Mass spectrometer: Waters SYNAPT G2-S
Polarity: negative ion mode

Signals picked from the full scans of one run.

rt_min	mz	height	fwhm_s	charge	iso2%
5.92	337.037	4.0e4	13	1	3
5.94	320.149	3.4e3	3	-	-
5.96	433.111	1.0e6	4	1	3
5.96	257.081	6.7e4	4	1	-
5.96	531.077	5.1e4	4	1	-
5.96	455.092	2.0e4	4	1	-
5.96	175.025	1.9e4	4	1	-
5.96	553.058	1.7e4	3	-	-
5.96	533.034	6.2e3	3	-	-
5.96	113.024	6.1e3	4	-	-
5.96	487.084	4.0e3	3	-	-
5.98	201.113	7.5e4	4	1	-
5.99	199.134	4.0e3	5	-	-
5.99	431.189	3.8e3	3	-	-
6.01	387.200	1.3e4	4	1	-
6.01	258.991	4.8e3	57	1	-
6.01	358.131	4.8e3	4	1	-
6.07	389.215	2.6e4	5	1	-
6.19	387.200	5.8e3	4	-	-
6.19	459.089	4.6e3	4	-	-
6.23	401.215	9.1e3	4	-	-
6.23	360.146	7.6e3	6	-	-
6.23	242.139	5.4e3	5	-	-
6.26	401.178	6.6e3	7	-	-
6.27	415.194	5.3e3	5	1	-
6.29	321.042	4.0e4	9	1	5
6.29	245.048	5.1e3	9	1	-
6.31	303.143	1.7e5	4	-	-
6.31	355.137	1.6e5	3	1	-
6.32	203.128	5.3e3	3	-	-
6.32	429.173	3.6e3	4	-	-
6.34	229.017	4.9e3	10	1	-
6.36	377.068	5.1e3	8	1	-
6.38	373.148	4.9e4	3	-	-
6.38	302.105	1.6e4	4	1	-
6.39	387.163	4.5e3	4	-	-
6.41	415.194	2.0e5	4	1	-
6.41	483.181	4.1e3	5	1	-
6.44	349.000	6.2e4	10	1	5
6.44	269.044	5.1e4	7	1	2
